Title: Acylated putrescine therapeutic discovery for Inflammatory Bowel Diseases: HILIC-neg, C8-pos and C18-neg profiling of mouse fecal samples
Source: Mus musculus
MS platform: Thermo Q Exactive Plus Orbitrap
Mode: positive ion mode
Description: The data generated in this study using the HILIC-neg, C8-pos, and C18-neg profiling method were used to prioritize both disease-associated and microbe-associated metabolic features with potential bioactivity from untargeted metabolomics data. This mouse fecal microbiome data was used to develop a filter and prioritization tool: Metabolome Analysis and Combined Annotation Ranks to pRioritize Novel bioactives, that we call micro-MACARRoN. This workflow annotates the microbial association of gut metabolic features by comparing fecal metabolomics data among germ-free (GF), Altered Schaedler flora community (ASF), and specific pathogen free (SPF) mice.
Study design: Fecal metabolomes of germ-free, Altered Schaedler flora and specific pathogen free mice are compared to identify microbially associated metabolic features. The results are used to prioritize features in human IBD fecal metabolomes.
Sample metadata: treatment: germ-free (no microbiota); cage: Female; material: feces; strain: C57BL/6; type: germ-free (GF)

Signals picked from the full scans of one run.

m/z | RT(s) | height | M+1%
795.648 | 655 | 4.4e5 | 50
238.067 | 655 | 3.7e5 | -
897.751 | 656 | 3.3e5 | 57
729.638 | 656 | 4.0e5 | 53
724.682 | 657 | 3.0e5 | 50
789.594 | 658 | 3.3e5 | 55
754.692 | 658 | 3.1e5 | 52
773.620 | 658 | 1.3e6 | 55
768.665 | 658 | 1.3e6 | 59
745.631 | 658 | 1.1e6 | 51
821.663 | 659 | 5.4e5 | 55
816.707 | 659 | 8.4e5 | -
914.780 | 659 | 6.9e5 | 69
919.736 | 659 | 5.1e5 | 66
850.670 | 660 | 3.4e5 | 55
853.681 | 660 | 5.6e5 | -
854.680 | 660 | 5.5e5 | 48
857.583 | 660 | 4.9e5 | 58
840.602 | 660 | 4.6e5 | -
425.305 | 660 | 3.1e5 | 38
833.583 | 661 | 1.6e6 | 68
906.753 | 662 | 5.0e5 | 72
913.667 | 662 | 4.6e5 | 70
766.692 | 664 | 7.0e5 | 55
771.647 | 664 | 3.8e5 | -
842.723 | 665 | 1.4e6 | 60
847.678 | 665 | 9.7e5 | 60
882.733 | 666 | 3.7e5 | 71
887.689 | 667 | 3.9e5 | 64
711.605 | 668 | 5.0e5 | 57
689.642 | 668 | 1.4e6 | 47
797.663 | 668 | 1.3e6 | 55
667.660 | 668 | 8.8e5 | 50
649.649 | 668 | 3.4e5 | 54
741.616 | 668 | 3.4e5 | 59
409.383 | 669 | 4.5e5 | -
278.245 | 669 | 3.3e5 | -
266.172 | 670 | 3.2e5 | -
906.259 | 671 | 5.4e5 | -
889.668 | 671 | 4.8e5 | -
882.756 | 671 | 4.5e5 | 64
693.676 | 671 | 5.4e5 | 50
908.258 | 671 | 4.8e5 | 60
907.260 | 671 | 5.1e5 | -
715.657 | 672 | 9.2e5 | 56
890.672 | 672 | 3.0e5 | -
369.384 | 672 | 1.4e6 | 28
237.075 | 672 | 8.7e5 | -
710.702 | 672 | 3.9e5 | 49
839.652 | 673 | 4.1e5 | 57
832.738 | 674 | 5.4e5 | 61
916.795 | 674 | 3.0e5 | 54
502.316 | 675 | 5.5e5 | -
918.753 | 675 | 5.4e5 | -
636.556 | 675 | 3.4e5 | -
485.289 | 675 | 3.2e5 | -
773.662 | 677 | 8.6e5 | -
919.757 | 677 | 3.6e5 | -
630.617 | 678 | 3.0e5 | 38
859.757 | 678 | 9.9e5 | -
856.738 | 678 | 8.8e5 | -
774.666 | 678 | 4.8e5 | 30
861.693 | 679 | 3.6e5 | 60
857.742 | 679 | 4.9e5 | -
858.753 | 679 | 1.6e6 | -
865.667 | 679 | 9.0e5 | 62
882.753 | 679 | 7.7e5 | 61
847.748 | 679 | 6.9e5 | -
502.316 | 679 | 5.3e5 | 35
860.760 | 679 | 3.1e5 | 23
887.709 | 680 | 3.7e5 | 57
842.701 | 680 | 3.3e5 | 72
825.675 | 680 | 3.3e5 | -
847.657 | 680 | 3.2e5 | 73
799.678 | 682 | 1.4e6 | 58
949.724 | 682 | 3.1e5 | 76
808.737 | 682 | 3.9e5 | 53
711.604 | 682 | 6.2e5 | 55
944.768 | 682 | 7.4e5 | 66
720.664 | 682 | 3.2e5 | 48
706.649 | 683 | 1.8e6 | 56
409.382 | 683 | 8.9e5 | 30
880.715 | 683 | 3.6e5 | 81
708.661 | 684 | 3.7e5 | -
780.663 | 685 | 4.2e5 | 59
771.604 | 685 | 1.0e6 | 55
782.722 | 686 | 8.4e5 | 53
832.737 | 686 | 5.6e5 | 64
841.667 | 686 | 6.3e5 | 57
834.753 | 687 | 1.8e6 | 61
925.723 | 687 | 8.9e5 | 69
863.708 | 687 | 5.7e5 | 51
784.731 | 687 | 4.2e5 | 56
913.793 | 688 | 5.8e5 | -
330.336 | 688 | 6.5e5 | -
695.689 | 688 | 6.3e5 | 54
224.190 | 688 | 3.1e5 | 22
879.743 | 689 | 1.1e6 | 72
963.693 | 689 | 6.0e5 | 61
599.502 | 689 | 4.7e5 | -
